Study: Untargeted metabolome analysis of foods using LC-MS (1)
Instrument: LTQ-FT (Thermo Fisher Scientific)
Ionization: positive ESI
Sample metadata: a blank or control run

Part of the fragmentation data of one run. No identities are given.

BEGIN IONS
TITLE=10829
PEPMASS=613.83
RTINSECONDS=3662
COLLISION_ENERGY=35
357.28 47
395.38 64
454.21 71
493.43 40
498.20 36
511.61 98
527.48 67
567.34 21
595.08 100
END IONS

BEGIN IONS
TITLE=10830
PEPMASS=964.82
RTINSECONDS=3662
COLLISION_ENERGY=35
466.61 100
END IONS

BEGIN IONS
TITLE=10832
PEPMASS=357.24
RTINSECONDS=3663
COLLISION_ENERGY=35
165.13 2
198.27 3
201.21 2
241.04 2
254.22 9
257.20 5
263.08 6
269.21 3
293.07 7
303.02 5
308.35 5
315.75 6
321.23 19
339.35 100
END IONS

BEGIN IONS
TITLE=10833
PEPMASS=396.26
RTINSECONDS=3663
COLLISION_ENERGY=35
125.18 23
126.95 21
206.86 34
208.30 54
240.03 67
247.16 55
351.91 57
360.34 100
378.38 93
379.38 12
387.30 17
END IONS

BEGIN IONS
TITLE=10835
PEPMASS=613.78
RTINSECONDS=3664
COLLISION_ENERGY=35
177.15 8
207.88 18
251.14 9
315.20 10
366.86 20
379.09 16
429.77 25
478.18 41
482.53 57
489.60 25
499.19 8
532.85 14
571.19 15
577.55 64
595.23 45
596.13 67
604.62 100
END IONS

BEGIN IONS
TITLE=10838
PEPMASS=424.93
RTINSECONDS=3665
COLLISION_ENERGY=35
151.76 13
175.05 42
183.35 40
215.33 28
219.26 23
220.82 17
225.27 26
251.24 57
266.18 46
279.29 67
285.11 75
308.31 79
311.30 27
317.42 74
330.35 19
331.59 58
338.14 21
339.15 51
365.47 30
370.44 91
374.33 24
379.33 45
380.31 27
384.27 25
389.24 33
393.41 85
406.30 100
415.06 67
END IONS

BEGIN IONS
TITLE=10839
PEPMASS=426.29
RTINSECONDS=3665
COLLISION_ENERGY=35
195.28 9
218.11 27
295.10 13
348.38 57
377.41 19
381.22 27
385.92 75
389.33 21
390.02 22
395.32 10
408.26 37
409.23 100
END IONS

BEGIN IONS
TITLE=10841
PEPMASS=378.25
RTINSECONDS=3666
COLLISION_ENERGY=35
112.97 13
122.91 31
137.11 31
151.16 36
165.18 30
171.22 33
173.29 59
191.04 21
207.28 13
208.99 17
225.04 20
243.14 39
248.99 21
273.73 25
283.28 13
289.36 38
292.45 11
297.30 89
311.06 54
315.21 29
333.28 13
336.21 15
337.06 16
343.16 28
346.46 14
359.87 28
361.30 100
370.35 73
END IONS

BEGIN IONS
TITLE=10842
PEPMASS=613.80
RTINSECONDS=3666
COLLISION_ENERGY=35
236.22 38
251.16 21
253.28 21
313.93 61
369.35 49
375.18 25
397.42 54
507.31 43
520.80 29
567.25 100
569.57 27
570.55 84
572.75 83
578.15 85
586.07 56
595.29 62
END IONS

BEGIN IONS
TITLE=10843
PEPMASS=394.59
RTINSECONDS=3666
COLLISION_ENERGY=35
119.35 24
139.40 37
140.97 12
251.38 17
256.96 30
313.21 7
317.20 10
335.68 33
345.19 29
357.91 55
363.19 51
366.96 16
376.79 67
377.44 100
END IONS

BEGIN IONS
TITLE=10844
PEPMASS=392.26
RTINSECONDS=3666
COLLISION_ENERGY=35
112.72 10
120.38 14
141.00 11
142.89 10
149.10 48
149.97 50
157.12 27
164.09 5
166.88 26
167.88 28
175.32 6
231.40 11
249.54 37
260.45 25
261.63 14
278.87 34
279.89 50
304.23 9
356.76 20
374.03 17
375.36 47
383.22 100
END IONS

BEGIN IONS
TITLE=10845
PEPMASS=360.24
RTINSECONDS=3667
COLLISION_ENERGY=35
147.39 13
163.19 24
168.79 11
177.91 23
179.31 21
191.13 37
195.26 11
211.12 35
231.17 40
235.27 11
239.40 15
249.28 13
251.31 16
253.19 40
282.67 37
289.19 52
293.13 59
307.09 12
311.11 26
325.07 75
329.20 23
330.07 24
340.13 22
342.32 100
END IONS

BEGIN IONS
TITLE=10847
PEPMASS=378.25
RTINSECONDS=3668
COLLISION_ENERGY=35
113.16 8
127.09 20
132.99 24
144.77 26
153.06 10
157.03 11
168.90 13
171.01 41
172.98 10
185.27 14
191.12 19
198.90 20
216.71 10
223.18 15
225.21 13
271.15 14
288.86 62
307.40 10
311.61 8
315.10 18
329.03 21
337.09 23
340.86 9
342.94 29
346.51 34
349.27 32
360.18 69
361.07 100
END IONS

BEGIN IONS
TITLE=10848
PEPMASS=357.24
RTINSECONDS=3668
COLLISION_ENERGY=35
149.47 3
161.18 8
163.01 4
174.98 3
182.91 4
193.10 2
214.90 6
223.02 9
257.18 7
271.32 7
274.14 2
279.25 3
288.13 3
293.60 4
297.31 3
308.46 4
315.98 19
321.35 10
339.25 100
340.10 2
END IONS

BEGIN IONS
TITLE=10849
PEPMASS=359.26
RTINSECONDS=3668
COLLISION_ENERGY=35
135.09 3
156.70 4
161.05 3
200.75 2
251.27 7
253.24 6
265.19 6
270.87 3
273.09 6
279.22 3
303.22 3
310.28 6
313.04 5
318.27 3
322.13 4
323.23 13
335.42 3
341.19 100
341.98 7
342.66 3
END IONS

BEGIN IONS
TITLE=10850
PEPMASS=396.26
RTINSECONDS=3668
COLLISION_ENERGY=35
121.12 8
126.95 6
151.03 24
215.82 6
267.08 28
282.07 16
284.41 6
307.14 20
353.16 14
361.41 13
368.39 31
378.24 100
379.24 47
387.46 5
END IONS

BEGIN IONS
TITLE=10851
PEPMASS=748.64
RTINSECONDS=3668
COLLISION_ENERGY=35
544.72 17
688.36 100
702.12 27
END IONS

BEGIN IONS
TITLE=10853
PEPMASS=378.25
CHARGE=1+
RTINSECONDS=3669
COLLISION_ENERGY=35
113.02 14
115.05 21
138.77 5
142.53 18
145.03 7
160.87 7
170.86 8
211.35 55
216.49 11
231.10 12
265.16 8
267.14 13
283.08 34
288.97 43
315.49 50
329.39 10
330.45 14
342.90 52
347.21 65
360.90 100
362.28 16
END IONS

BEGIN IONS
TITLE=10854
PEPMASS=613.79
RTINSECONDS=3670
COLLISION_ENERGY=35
286.75 44
300.13 31
405.88 25
477.75 78
590.76 100
596.33 44
END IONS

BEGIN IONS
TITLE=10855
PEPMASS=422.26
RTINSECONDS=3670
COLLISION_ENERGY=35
151.10 10
155.21 5
257.22 39
282.25 6
296.83 11
311.27 19
351.37 9
355.33 6
358.79 28
369.35 29
373.45 14
376.30 22
377.27 12
381.22 5
386.15 7
387.02 33
391.24 52
402.83 9
404.41 32
405.16 100
END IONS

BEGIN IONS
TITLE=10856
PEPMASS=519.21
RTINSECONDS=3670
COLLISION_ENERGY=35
212.37 58
217.24 100
223.33 58
263.39 27
269.38 68
307.81 24
441.12 26
473.41 22
483.68 72
501.36 23
END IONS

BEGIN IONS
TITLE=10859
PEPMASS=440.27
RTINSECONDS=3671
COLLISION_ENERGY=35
129.02 12
152.98 24
175.26 8
176.87 9
227.08 8
233.18 11
257.30 17
264.91 9
267.00 16
269.31 11
281.33 20
283.34 17
284.92 44
290.73 9
291.46 12
308.71 100
341.36 18
353.51 88
368.28 10
369.56 17
392.23 22
396.35 10
399.25 33
402.47 19
409.27 13
420.86 10
422.01 56
423.24 56
END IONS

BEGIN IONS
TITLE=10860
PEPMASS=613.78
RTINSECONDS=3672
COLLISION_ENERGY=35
266.13 29
277.05 21
325.92 9
367.26 14
420.85 63
459.36 25
477.11 13
487.36 39
515.06 17
516.20 18
525.57 27
534.98 30
539.81 8
549.01 29
553.39 17
566.75 66
576.81 39
582.30 8
596.12 100
604.79 82
END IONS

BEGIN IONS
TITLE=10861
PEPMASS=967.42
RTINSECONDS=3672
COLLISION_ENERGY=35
337.68 65
797.22 23
825.96 24
835.71 100
END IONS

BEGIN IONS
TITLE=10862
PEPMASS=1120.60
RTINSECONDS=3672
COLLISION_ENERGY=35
337.34 15
635.18 15
791.98 39
890.23 100
989.86 29
1076.44 29
END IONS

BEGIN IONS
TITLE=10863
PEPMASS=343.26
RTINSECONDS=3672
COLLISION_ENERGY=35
208.79 2
325.29 100
END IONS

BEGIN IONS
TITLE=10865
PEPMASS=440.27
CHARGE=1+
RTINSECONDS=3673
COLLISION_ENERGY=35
134.03 30
157.02 54
159.14 38
173.25 26
175.17 22
199.19 18
209.27 37
215.13 22
243.14 20
267.44 24
275.36 50
277.27 26
282.29 25
285.34 35
296.38 19
356.12 23
357.21 21
359.34 16
366.42 30
385.61 47
394.35 24
396.18 23
399.26 27
404.47 22
422.18 90
422.94 100
423.65 30
431.36 69
END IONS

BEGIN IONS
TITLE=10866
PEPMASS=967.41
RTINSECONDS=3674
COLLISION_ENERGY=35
526.04 100
END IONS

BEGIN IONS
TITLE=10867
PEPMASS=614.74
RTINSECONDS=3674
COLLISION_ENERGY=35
323.28 34
399.44 22
493.56 26
521.29 18
568.69 13
571.11 10
573.20 58
578.24 22
579.05 10
583.47 23
596.15 100
597.56 96
606.18 33
END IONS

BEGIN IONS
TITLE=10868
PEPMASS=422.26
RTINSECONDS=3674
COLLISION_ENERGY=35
148.96 14
158.83 15
239.28 4
253.39 12
255.43 9
261.03 21
275.24 22
283.18 11
285.02 7
288.38 16
319.30 54
333.60 9
334.31 10
337.14 76
369.42 7
372.03 81
376.12 15
377.45 5
386.96 32
390.18 20
390.96 11
393.66 19
395.45 27
403.34 21
404.63 100
END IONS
